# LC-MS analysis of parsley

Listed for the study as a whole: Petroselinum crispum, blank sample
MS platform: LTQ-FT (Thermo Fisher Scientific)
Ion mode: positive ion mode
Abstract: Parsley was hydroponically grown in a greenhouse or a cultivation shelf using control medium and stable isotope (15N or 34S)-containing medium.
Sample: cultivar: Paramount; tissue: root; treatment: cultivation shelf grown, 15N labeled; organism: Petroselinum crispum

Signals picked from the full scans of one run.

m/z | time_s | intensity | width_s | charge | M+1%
394.912 | 682 | 7.9e4 | 18 | - | -
806.548 | 682 | 7.6e4 | 9 | - | -
425.288 | 682 | 6.5e4 | 8 | - | -
768.634 | 682 | 6.3e4 | 12 | - | -
808.547 | 682 | 5.8e4 | 9 | - | -
518.705 | 682 | 5.7e4 | 9 | - | -
858.521 | 682 | 5.3e4 | 6 | - | -
738.600 | 682 | 5.1e4 | 7 | - | -
600.669 | 682 | 5.1e4 | 9 | - | -
1348.918 | 682 | 4.7e4 | 20 | - | -
630.675 | 682 | 4.7e4 | 10 | - | -
648.917 | 682 | 4.4e4 | 6 | - | -
229.109 | 682 | 4.4e4 | 15 | - | -
852.554 | 682 | 4.2e4 | 9 | - | -
602.709 | 682 | 4.0e4 | 9 | - | -
1020.478 | 682 | 3.9e4 | 9 | - | -
212.851 | 682 | 3.7e4 | 15 | - | -
564.955 | 682 | 3.3e4 | 7 | - | -
480.994 | 682 | 3.3e4 | 7 | - | -
1020.517 | 682 | 3.2e4 | 10 | - | -
1060.431 | 682 | 3.0e4 | 7 | - | -
713.639 | 682 | 2.8e4 | 13 | - | -
846.590 | 682 | 2.7e4 | 18 | - | -
432.746 | 683 | 8.2e4 | 10 | - | -
191.154 | 683 | 7.8e4 | 10 | - | -
296.813 | 683 | 6.2e4 | 9 | - | -
191.153 | 683 | 5.3e4 | 16 | - | -
820.563 | 683 | 5.0e4 | 9 | - | -
313.071 | 683 | 4.9e4 | 6 | - | -
860.519 | 683 | 4.9e4 | 9 | - | -
736.602 | 683 | 4.5e4 | 9 | - | -
888.541 | 683 | 4.0e4 | 12 | - | -
1138.426 | 683 | 3.4e4 | 10 | - | -
974.471 | 683 | 2.9e4 | 7 | - | -
558.580 | 683 | 2.7e4 | 30 | - | -
858.562 | 683 | 2.6e4 | 7 | - | -
344.817 | 685 | 5.7e4 | 12 | - | -
394.790 | 685 | 5.6e4 | 10 | - | -
310.829 | 686 | 4.9e4 | 11 | - | -
691.061 | 693 | 8.2e4 | 13 | - | -
477.171 | 693 | 3.9e4 | 8 | - | -
395.059 | 693 | 3.8e4 | 9 | - | -
405.127 | 693 | 3.2e4 | 9 | - | -
557.112 | 695 | 3.5e4 | 8 | - | -
395.121 | 697 | 5.2e4 | 7 | - | -
491.137 | 697 | 3.1e4 | 8 | - | -
552.852 | 699 | 7.4e4 | 10 | - | -
499.116 | 699 | 6.6e4 | 7 | - | -
1105.684 | 701 | 9.1e4 | 15 | - | -
502.591 | 701 | 4.2e4 | 10 | - | -
425.285 | 703 | 1.0e5 | 9 | - | -
921.419 | 703 | 9.5e4 | 21 | - | -
368.582 | 703 | 8.1e4 | 9 | - | -
516.231 | 703 | 4.8e4 | 26 | - | -
749.423 | 703 | 3.9e4 | 13 | - | -
1131.152 | 705 | 1.1e5 | 7 | - | -
425.278 | 705 | 1.0e5 | 17 | - | -
846.073 | 705 | 1.0e5 | 26 | - | -
518.838 | 705 | 1.0e5 | 28 | - | -
610.566 | 705 | 9.4e4 | 28 | - | -
483.723 | 705 | 9.4e4 | 26 | - | -
835.019 | 705 | 8.9e4 | 11 | 3 | 96
460.719 | 705 | 8.9e4 | 21 | - | -
1032.443 | 705 | 8.5e4 | 13 | 3 | 188
518.090 | 705 | 8.3e4 | 28 | - | -
1131.819 | 705 | 8.0e4 | 15 | - | -
450.506 | 705 | 7.9e4 | 26 | - | -
559.450 | 705 | 7.9e4 | 28 | - | -
520.716 | 705 | 7.8e4 | 26 | - | -
845.078 | 705 | 7.7e4 | 26 | - | -
482.102 | 705 | 7.4e4 | 26 | - | -
873.026 | 705 | 7.4e4 | 13 | - | -
841.125 | 705 | 7.3e4 | 24 | - | -
519.588 | 705 | 7.2e4 | 30 | - | -
564.721 | 705 | 6.8e4 | 26 | - | -
520.339 | 705 | 6.6e4 | 28 | - | -
560.758 | 705 | 6.5e4 | 30 | - | -
1081.794 | 705 | 6.4e4 | 13 | 3 | 184
938.377 | 705 | 6.4e4 | 19 | 2 | 60
790.310 | 705 | 6.1e4 | 19 | 2 | 70
963.534 | 705 | 6.0e4 | 26 | - | -
611.605 | 705 | 5.9e4 | 26 | - | -
480.171 | 705 | 5.7e4 | 24 | - | -
561.634 | 705 | 5.5e4 | 26 | - | -
1354.001 | 705 | 5.3e4 | 24 | - | -
559.885 | 705 | 5.1e4 | 28 | - | -
480.813 | 705 | 5.1e4 | 26 | - | -
840.143 | 705 | 5.1e4 | 28 | - | -
957.122 | 705 | 4.9e4 | 28 | - | -
745.539 | 705 | 4.9e4 | 30 | - | -
1118.867 | 705 | 4.9e4 | 32 | - | -
517.593 | 705 | 4.6e4 | 26 | - | -
517.469 | 705 | 4.6e4 | 26 | - | -
564.278 | 705 | 4.5e4 | 30 | - | -
750.989 | 705 | 4.5e4 | 28 | - | -
450.788 | 705 | 4.3e4 | 26 | - | -
450.224 | 705 | 4.1e4 | 30 | - | -
1070.109 | 705 | 3.8e4 | 13 | - | -
558.581 | 705 | 3.6e4 | 19 | - | -
327.440 | 705 | 3.4e4 | 19 | - | -
